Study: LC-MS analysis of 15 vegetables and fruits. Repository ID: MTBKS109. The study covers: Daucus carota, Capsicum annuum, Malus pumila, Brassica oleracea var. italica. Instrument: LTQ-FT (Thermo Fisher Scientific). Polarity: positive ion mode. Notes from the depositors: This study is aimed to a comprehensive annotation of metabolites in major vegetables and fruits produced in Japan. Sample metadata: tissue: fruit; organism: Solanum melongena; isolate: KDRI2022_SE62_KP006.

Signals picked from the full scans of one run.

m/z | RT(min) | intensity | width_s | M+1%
683.344 | 70.32 | 4.4e4 | 53 | 23
677.019 | 70.32 | 3.1e4 | 79 | -
684.339 | 70.32 | 1.4e4 | 36 | -
801.411 | 70.32 | 1.2e4 | 17 | -
376.233 | 70.36 | 8.1e4 | 19 | 19
491.264 | 70.36 | 5.2e4 | 50 | 30
341.195 | 70.36 | 3.3e4 | 13 | 20
397.162 | 70.36 | 2.1e4 | 19 | -
703.272 | 70.36 | 2.0e4 | 54 | -
455.241 | 70.36 | 1.9e4 | 51 | -
629.294 | 70.36 | 1.9e4 | 51 | 42
367.246 | 70.36 | 1.8e4 | 19 | -
383.220 | 70.36 | 1.5e4 | 17 | -
390.250 | 70.36 | 1.4e4 | 28 | -
473.253 | 70.40 | 5.6e4 | 53 | 37
360.275 | 70.40 | 4.3e4 | 22 | 38
631.307 | 70.40 | 1.6e4 | 30 | -
325.237 | 70.40 | 1.6e4 | 18 | -
682.342 | 70.44 | 1.1e5 | 53 | -
307.227 | 70.44 | 1.7e4 | 22 | -
631.313 | 70.44 | 1.6e4 | 59 | -
228.196 | 70.52 | 1.2e5 | 31 | 15
687.300 | 70.52 | 1.5e4 | 50 | -
323.185 | 70.52 | 1.5e4 | 28 | -
677.316 | 70.52 | 1.4e4 | 22 | -
229.179 | 70.57 | 1.9e4 | 29 | -
546.378 | 70.57 | 1.4e4 | 17 | -
373.239 | 70.57 | 1.1e4 | 272 | -
841.443 | 70.62 | 2.5e4 | 16 | 37
858.466 | 70.62 | 2.0e4 | 22 | -
374.316 | 70.68 | 2.3e4 | 16 | -
586.333 | 70.68 | 1.5e4 | 80 | -
390.265 | 70.73 | 1.1e4 | 73 | -
801.400 | 70.79 | 1.4e4 | 119 | -
458.290 | 70.83 | 2.4e4 | 19 | -
426.321 | 70.89 | 1.8e4 | 24 | -
585.330 | 70.94 | 4.2e4 | 145 | -
331.187 | 70.94 | 2.1e4 | 24 | -
347.163 | 70.94 | 1.8e4 | 20 | -
639.387 | 70.94 | 1.4e4 | 12 | -
273.184 | 70.94 | 1.4e4 | 22 | -
822.522 | 71.06 | 2.1e4 | 22 | -
843.093 | 71.06 | 1.7e4 | 25 | -
664.346 | 71.06 | 1.5e4 | 37 | -
412.305 | 71.06 | 1.3e4 | 25 | -
455.264 | 71.13 | 1.3e4 | 35 | -
362.290 | 71.19 | 8.5e4 | 23 | 24
366.227 | 71.19 | 3.7e4 | 29 | -
342.227 | 71.19 | 2.6e4 | 29 | -
748.640 | 71.19 | 1.8e4 | 75 | -
301.143 | 71.19 | 1.5e4 | 108 | -
367.246 | 71.19 | 1.3e4 | 52 | -
326.204 | 71.19 | 1.3e4 | 30 | -
289.179 | 71.19 | 1.2e4 | 30 | -
370.258 | 71.19 | 1.1e4 | 130 | -
494.210 | 71.24 | 1.2e5 | 113 | 20
997.374 | 71.24 | 1.2e4 | 45 | -
510.232 | 71.38 | 1.1e4 | 68 | -
355.229 | 71.44 | 1.8e4 | 198 | -
431.220 | 71.44 | 1.8e4 | 33 | -
631.310 | 71.49 | 1.4e4 | 18 | -
313.201 | 71.54 | 1.7e4 | 18 | -
295.189 | 71.54 | 1.3e4 | 15 | -
599.403 | 71.59 | 1.5e4 | 23 | -
341.250 | 71.65 | 4.0e4 | 417 | -
345.227 | 71.70 | 7.9e4 | 23 | 18
822.527 | 71.70 | 2.6e4 | 32 | -
376.288 | 71.70 | 1.9e4 | 393 | -
359.261 | 71.74 | 2.2e4 | 506 | -
715.330 | 71.87 | 1.4e5 | 23 | 38
699.356 | 71.87 | 1.4e5 | 23 | 35
376.233 | 71.87 | 6.0e4 | 23 | -
358.163 | 71.87 | 3.2e4 | 17 | -
335.258 | 71.87 | 3.0e4 | 20 | -
261.221 | 71.87 | 2.0e4 | 17 | -
329.233 | 71.87 | 1.6e4 | 26 | -
225.148 | 71.87 | 1.4e4 | 26 | -
397.163 | 71.87 | 1.3e4 | 17 | -
696.847 | 71.87 | 1.2e4 | 17 | -
730.284 | 71.87 | 1.1e4 | 14 | -
327.216 | 71.93 | 1.1e5 | 24 | 20
344.243 | 71.93 | 2.6e4 | 24 | -
959.675 | 71.93 | 1.2e4 | 39 | -
327.337 | 71.98 | 7.0e4 | 16 | 20
747.085 | 71.98 | 2.0e4 | 48 | -
476.276 | 71.98 | 1.7e4 | 27 | -
475.196 | 71.98 | 1.3e4 | 88 | -
494.287 | 72.03 | 2.6e4 | 16 | -
588.366 | 72.03 | 2.2e4 | 38 | -
664.335 | 72.09 | 8.0e4 | 25 | -
470.383 | 72.09 | 6.1e4 | 16 | 27
841.447 | 72.09 | 1.6e4 | 26 | -
467.276 | 72.14 | 4.3e4 | 93 | 33
685.258 | 72.14 | 1.9e4 | 21 | -
502.313 | 72.14 | 1.8e4 | 63 | -
345.282 | 72.14 | 1.4e4 | 229 | -
343.266 | 72.19 | 4.1e4 | 483 | -
719.234 | 72.24 | 1.6e4 | 35 | -
313.273 | 72.29 | 3.8e4 | 93 | 24
687.300 | 72.29 | 2.8e4 | 42 | 42
349.178 | 72.29 | 1.4e4 | 32 | -
491.264 | 72.34 | 9.7e4 | 45 | 40
760.499 | 72.34 | 8.9e4 | 18 | 41
473.253 | 72.34 | 7.4e4 | 45 | 36
703.271 | 72.34 | 3.6e4 | 27 | -
342.267 | 72.34 | 1.3e4 | 21 | -
309.206 | 72.41 | 1.2e5 | 39 | 18
328.248 | 72.41 | 1.2e5 | 29 | 20
423.274 | 72.41 | 2.6e4 | 21 | -
441.284 | 72.41 | 2.3e4 | 18 | -
427.232 | 72.41 | 1.9e4 | 21 | -
291.195 | 72.49 | 4.0e4 | 46 | 16
455.242 | 72.49 | 3.6e4 | 45 | 33
599.402 | 72.49 | 1.8e4 | 13 | -
583.252 | 72.49 | 1.3e4 | 22 | -
714.420 | 72.54 | 5.6e4 | 19 | 55
614.738 | 72.54 | 3.6e4 | 117 | -
735.359 | 72.54 | 1.2e4 | 26 | -
275.200 | 72.59 | 9.1e4 | 45 | 18
362.290 | 72.59 | 3.5e4 | 29 | -
457.232 | 72.59 | 2.8e4 | 21 | -
719.379 | 72.59 | 2.6e4 | 19 | 50
490.243 | 72.59 | 2.0e4 | 33 | -
959.649 | 72.59 | 1.9e4 | 26 | -
326.203 | 72.59 | 1.2e4 | 48 | -
676.599 | 72.59 | 1.2e4 | 28 | -
432.238 | 72.62 | 1.1e5 | 29 | 28
673.219 | 72.62 | 4.2e4 | 285 | -
795.331 | 72.62 | 3.6e4 | 12 | 47
285.133 | 72.62 | 2.9e4 | 21 | -
516.308 | 72.62 | 2.8e4 | 21 | -
471.248 | 72.62 | 2.7e4 | 21 | 40
309.242 | 72.62 | 1.9e4 | 26 | -
670.702 | 72.62 | 1.3e4 | 75 | -
409.162 | 72.66 | 6.7e4 | 24 | 32
266.232 | 72.66 | 4.6e4 | 38 | -
267.123 | 72.66 | 3.4e4 | 29 | -
649.318 | 72.66 | 1.1e4 | 30 | -
504.257 | 72.66 | 1.1e4 | 24 | -
325.200 | 72.72 | 5.9e4 | 48 | -
896.455 | 72.72 | 1.5e4 | 10 | -
287.162 | 72.72 | 1.5e4 | 31 | -
271.188 | 72.78 | 6.2e4 | 38 | -
324.206 | 72.78 | 2.9e4 | 240 | -
494.288 | 72.78 | 2.6e4 | 20 | -
442.294 | 72.78 | 1.2e4 | 16 | -
435.250 | 72.95 | 1.8e4 | 195 | -
357.243 | 72.95 | 1.1e4 | 19 | -
504.316 | 73.05 | 6.3e4 | 18 | -
325.237 | 73.05 | 4.7e4 | 18 | -
427.232 | 73.05 | 4.7e4 | 24 | -
323.184 | 73.05 | 2.7e4 | 20 | -
342.226 | 73.05 | 2.1e4 | 12 | -
329.232 | 73.05 | 2.0e4 | 44 | -
444.259 | 73.05 | 1.7e4 | 12 | -
469.278 | 73.09 | 5.2e4 | 20 | -
487.290 | 73.09 | 3.6e4 | 18 | -
370.258 | 73.09 | 1.7e4 | 24 | -
659.361 | 73.23 | 8.0e4 | 14 | -
441.281 | 73.27 | 2.8e4 | 14 | -
843.095 | 73.39 | 1.2e5 | 35 | -
737.365 | 73.39 | 9.9e4 | 24 | -
253.115 | 73.39 | 6.1e4 | 26 | -
253.019 | 73.39 | 3.6e4 | 21 | -
253.146 | 73.39 | 2.7e4 | 19 | -
750.200 | 73.43 | 1.4e5 | 32 | -
920.236 | 73.43 | 3.3e4 | 28 | -
748.640 | 73.47 | 1.2e5 | 32 | -
962.244 | 73.47 | 1.1e5 | 32 | -
650.177 | 73.47 | 1.1e5 | 16 | -
253.066 | 73.47 | 8.8e4 | 26 | -
967.416 | 73.47 | 8.2e4 | 32 | -
615.790 | 73.47 | 8.2e4 | 26 | -
917.401 | 73.47 | 5.6e4 | 28 | -
253.121 | 73.47 | 5.5e4 | 19 | -
670.709 | 73.47 | 4.9e4 | 35 | -
563.831 | 73.47 | 4.7e4 | 31 | -
253.050 | 73.47 | 3.7e4 | 24 | -
253.044 | 73.47 | 3.1e4 | 24 | -
671.963 | 73.51 | 1.0e5 | 32 | -
613.751 | 73.51 | 9.4e4 | 28 | -
610.563 | 73.51 | 7.3e4 | 16 | -
253.056 | 73.51 | 6.2e4 | 30 | -
253.133 | 73.51 | 2.9e4 | 22 | -
253.031 | 73.51 | 2.5e4 | 30 | -
253.037 | 73.55 | 2.6e4 | 30 | -
256.094 | 73.59 | 4.1e4 | 14 | -
469.281 | 73.59 | 2.6e4 | 17 | -
364.321 | 73.73 | 8.0e4 | 16 | -
631.304 | 73.73 | 2.9e4 | 22 | -
951.546 | 73.86 | 1.2e5 | 16 | 57
335.258 | 73.86 | 9.3e4 | 20 | 26
328.248 | 73.86 | 6.7e4 | 20 | -
262.144 | 73.86 | 5.3e4 | 26 | -
275.200 | 73.86 | 4.7e4 | 24 | -
786.495 | 73.86 | 3.0e4 | 16 | -
645.289 | 73.86 | 2.9e4 | 48 | 36
649.320 | 73.93 | 8.3e4 | 39 | 35
460.305 | 73.93 | 7.7e4 | 23 | -
536.334 | 73.93 | 4.9e4 | 19 | 30
349.177 | 73.93 | 2.1e4 | 19 | -
324.206 | 74.06 | 2.5e4 | 46 | -
999.392 | 74.06 | 1.8e4 | 40 | -
286.310 | 74.12 | 6.4e4 | 19 | -
393.240 | 74.12 | 2.5e4 | 287 | 36
426.262 | 74.18 | 1.6e4 | 15 | -
803.412 | 74.18 | 1.2e4 | 39 | -
320.185 | 74.24 | 1.7e4 | 20 | -
387.180 | 74.31 | 3.1e4 | 25 | -
329.232 | 74.31 | 3.1e4 | 47 | 22
346.331 | 74.40 | 4.0e4 | 20 | -
333.203 | 74.40 | 3.0e4 | 24 | -
643.417 | 74.40 | 2.5e4 | 20 | -
639.391 | 74.40 | 2.3e4 | 24 | -
289.179 | 74.47 | 5.3e4 | 28 | -
324.218 | 74.47 | 5.1e4 | 20 | 18
329.172 | 74.47 | 3.2e4 | 24 | -
345.146 | 74.47 | 2.0e4 | 24 | -
411.251 | 74.53 | 5.2e4 | 438 | 24
472.400 | 74.53 | 2.3e4 | 15 | -
338.232 | 74.53 | 2.1e4 | 15 | -
352.247 | 74.53 | 1.5e4 | 19 | -
663.292 | 74.58 | 1.9e4 | 153 | -
346.258 | 74.65 | 3.9e4 | 40 | 19
536.334 | 74.65 | 3.8e4 | 23 | -
351.213 | 74.65 | 2.0e4 | 40 | -
367.189 | 74.65 | 1.9e4 | 31 | -
640.344 | 74.71 | 5.0e4 | 39 | 36
370.258 | 74.71 | 4.0e4 | 48 | 25
423.273 | 74.71 | 2.3e4 | 39 | -
355.230 | 74.71 | 1.4e4 | 298 | -
817.444 | 74.81 | 4.3e4 | 20 | 39
834.470 | 74.81 | 4.2e4 | 24 | -
982.467 | 74.91 | 2.7e4 | 18 | -
687.276 | 75.11 | 4.0e4 | 22 | -
249.206 | 75.11 | 2.8e4 | 524 | -
457.279 | 75.11 | 2.8e4 | 22 | -
1124.590 | 75.11 | 2.6e4 | 13 | -
343.212 | 75.11 | 1.4e4 | 33 | -
495.234 | 75.11 | 1.4e4 | 22 | -
335.257 | 75.11 | 1.1e4 | 22 | -
671.304 | 75.16 | 3.8e4 | 28 | 35
391.284 | 75.16 | 2.2e4 | 595 | -
631.311 | 75.20 | 2.8e4 | 33 | 39
518.324 | 75.20 | 2.4e4 | 24 | -
344.268 | 75.20 | 1.2e4 | 87 | -
311.184 | 75.20 | 1.2e4 | 29 | -
275.200 | 75.45 | 8.6e4 | 24 | 17
333.203 | 75.45 | 6.3e4 | 19 | 18
349.177 | 75.45 | 5.4e4 | 24 | 23
334.238 | 75.45 | 1.7e4 | 19 | -
357.245 | 75.45 | 1.3e4 | 121 | -
352.247 | 75.53 | 4.3e4 | 29 | -
675.348 | 75.53 | 2.6e4 | 36 | -
603.424 | 75.53 | 2.2e4 | 20 | -
342.227 | 75.53 | 1.3e4 | 39 | -
343.266 | 75.59 | 5.3e4 | 144 | -
323.185 | 75.59 | 1.9e4 | 22 | -
364.269 | 75.59 | 1.1e4 | 143 | -
309.206 | 75.74 | 3.3e4 | 67 | -
422.303 | 75.74 | 2.0e4 | 28 | -
625.465 | 75.74 | 1.5e4 | 15 | -
335.219 | 75.81 | 6.4e4 | 29 | 19
277.216 | 75.81 | 5.6e4 | 39 | 20
896.460 | 75.81 | 2.9e4 | 18 | -
446.274 | 75.81 | 2.8e4 | 26 | -
358.295 | 75.81 | 2.2e4 | 30 | 27
291.195 | 75.81 | 1.9e4 | 45 | -
467.202 | 75.81 | 1.4e4 | 22 | -
451.229 | 75.81 | 1.2e4 | 26 | -
351.193 | 75.88 | 5.9e4 | 34 | 24
344.280 | 75.88 | 4.5e4 | 30 | -
429.248 | 75.88 | 4.3e4 | 21 | 25
962.237 | 75.88 | 1.5e4 | 67 | -
329.235 | 75.88 | 1.1e4 | 35 | -
345.282 | 75.92 | 2.6e4 | 124 | -
801.401 | 76.02 | 1.1e4 | 67 | -
701.371 | 76.10 | 1.3e5 | 24 | 36
517.337 | 76.10 | 1.2e5 | 22 | -
717.346 | 76.10 | 1.0e5 | 24 | 40
457.279 | 76.10 | 2.7e4 | 22 | -
359.171 | 76.10 | 2.3e4 | 18 | -
640.345 | 76.10 | 1.9e4 | 39 | -
613.759 | 76.10 | 1.8e4 | 35 | -
367.158 | 76.10 | 1.5e4 | 22 | -
433.235 | 76.18 | 5.3e4 | 33 | 25
337.273 | 76.18 | 3.7e4 | 22 | -
263.237 | 76.18 | 2.6e4 | 22 | -
360.277 | 76.18 | 1.8e4 | 22 | -
344.257 | 76.18 | 1.3e4 | 18 | -
365.229 | 76.18 | 1.1e4 | 17 | -
293.211 | 76.26 | 7.3e4 | 63 | 21
967.407 | 76.32 | 1.2e4 | 75 | -
460.306 | 76.39 | 3.3e4 | 30 | -
750.200 | 76.39 | 2.7e4 | 66 | -
964.820 | 76.39 | 1.7e4 | 110 | -
278.639 | 76.39 | 1.4e4 | 21 | -
492.272 | 76.39 | 1.1e4 | 25 | -
556.280 | 76.47 | 4.7e4 | 21 | -
540.305 | 76.47 | 3.8e4 | 21 | -
518.236 | 76.47 | 1.6e4 | 25 | -
184.073 | 76.47 | 1.4e4 | 17 | -
959.670 | 76.47 | 1.4e4 | 48 | -
286.625 | 76.47 | 1.4e4 | 17 | -
518.199 | 76.47 | 1.3e4 | 21 | -
649.321 | 76.55 | 1.4e5 | 41 | 36
429.248 | 76.61 | 7.7e4 | 41 | 20
610.336 | 76.61 | 1.3e4 | 29 | -
435.250 | 76.68 | 2.2e4 | 182 | -
467.204 | 76.68 | 1.2e4 | 31 | -
311.221 | 76.83 | 1.0e5 | 28 | 19
275.200 | 76.83 | 3.6e4 | 28 | -
328.248 | 76.83 | 3.3e4 | 66 | 23
446.274 | 76.83 | 3.3e4 | 40 | -
645.290 | 76.83 | 2.6e4 | 57 | 39
333.203 | 76.83 | 2.1e4 | 28 | -
367.245 | 76.83 | 1.7e4 | 16 | -
666.352 | 76.83 | 1.7e4 | 40 | -
352.246 | 76.83 | 1.1e4 | 20 | -
397.309 | 76.90 | 7.4e4 | 23 | 27
723.431 | 76.90 | 6.5e4 | 23 | 34
415.320 | 76.90 | 3.5e4 | 23 | -
608.283 | 76.90 | 2.2e4 | 26 | -
973.517 | 76.90 | 1.4e4 | 74 | 57
675.343 | 76.90 | 1.3e4 | 40 | -
451.229 | 76.90 | 1.3e4 | 31 | -
577.375 | 76.90 | 1.2e4 | 22 | -
886.507 | 76.90 | 1.2e4 | 22 | -
366.336 | 76.95 | 1.3e5 | 17 | 23
327.007 | 76.95 | 2.0e4 | 31 | -
329.005 | 76.95 | 1.9e4 | 31 | -
497.310 | 77.01 | 4.8e4 | 22 | 32
514.338 | 77.01 | 4.4e4 | 22 | 25
535.266 | 77.01 | 1.9e4 | 17 | -
344.267 | 77.01 | 1.2e4 | 58 | -
468.308 | 77.06 | 3.7e4 | 31 | -
506.324 | 77.12 | 2.5e4 | 32 | -
1031.540 | 77.27 | 2.2e4 | 18 | -
358.259 | 77.27 | 1.5e4 | 25 | -
323.221 | 77.36 | 8.0e4 | 25 | -
363.214 | 77.36 | 1.4e4 | 26 | -
344.242 | 77.43 | 1.3e4 | 25 | -
335.219 | 77.49 | 7.2e4 | 42 | -
351.193 | 77.49 | 6.0e4 | 29 | 21
324.207 | 77.49 | 2.6e4 | 327 | -
354.264 | 77.49 | 1.4e4 | 19 | -
358.295 | 77.49 | 1.3e4 | 37 | -
344.282 | 77.55 | 2.3e4 | 19 | -
383.291 | 77.55 | 1.2e4 | 15 | -
355.284 | 77.60 | 1.4e5 | 20 | 23
701.371 | 77.60 | 1.1e5 | 28 | 38
517.336 | 77.60 | 1.0e5 | 24 | -
717.346 | 77.60 | 9.1e4 | 24 | 39
661.379 | 77.60 | 4.6e4 | 20 | 39
263.237 | 77.60 | 1.7e4 | 20 | -
337.272 | 77.60 | 1.6e4 | 24 | -
583.255 | 77.67 | 3.4e4 | 20 | -
610.568 | 77.82 | 1.1e4 | 93 | -
647.446 | 77.89 | 4.5e4 | 18 | -
277.216 | 77.89 | 3.8e4 | 52 | -
570.319 | 77.89 | 2.3e4 | 18 | -
636.358 | 77.89 | 1.9e4 | 23 | -
723.482 | 77.89 | 1.7e4 | 18 | -
642.493 | 77.89 | 1.5e4 | 18 | -
663.295 | 77.89 | 1.3e4 | 152 | -
408.182 | 77.89 | 1.1e4 | 42 | -
520.266 | 77.97 | 8.5e4 | 32 | 26
982.464 | 77.97 | 7.1e4 | 23 | -
433.234 | 77.97 | 4.7e4 | 52 | 28
615.787 | 77.97 | 1.4e4 | 52 | -
973.509 | 77.97 | 1.3e4 | 79 | -
367.247 | 78.06 | 1.3e4 | 25 | -
681.270 | 78.06 | 1.3e4 | 42 | -
681.263 | 78.14 | 1.3e4 | 46 | -
346.258 | 78.21 | 8.7e4 | 29 | 20
351.212 | 78.21 | 2.6e4 | 24 | -
801.404 | 78.21 | 1.3e4 | 38 | -
344.266 | 78.21 | 1.1e4 | 80 | -
367.188 | 78.30 | 3.3e4 | 24 | -
257.190 | 78.30 | 1.9e4 | 23 | -
329.232 | 78.39 | 1.6e4 | 30 | -
307.226 | 78.39 | 1.5e4 | 52 | -
489.270 | 78.39 | 1.2e4 | 17 | -
275.200 | 78.46 | 6.7e4 | 44 | -
806.517 | 78.46 | 4.7e4 | 20 | -
790.516 | 78.46 | 3.1e4 | 20 | -
217.143 | 78.46 | 1.9e4 | 25 | -
736.501 | 78.46 | 1.3e4 | 52 | -
203.128 | 78.46 | 1.2e4 | 34 | -
750.202 | 78.52 | 3.7e4 | 100 | -
671.961 | 78.52 | 2.9e4 | 79 | -
962.239 | 78.52 | 2.5e4 | 71 | -
478.188 | 78.52 | 2.4e4 | 24 | 56
279.137 | 78.52 | 1.7e4 | 15 | -
846.072 | 78.52 | 1.6e4 | 53 | -
1432.870 | 78.58 | 4.9e4 | 16 | -
674.480 | 78.58 | 3.5e4 | 79 | -
747.085 | 78.58 | 3.3e4 | 71 | -
505.253 | 78.58 | 2.8e4 | 16 | -
888.542 | 78.58 | 2.7e4 | 34 | -
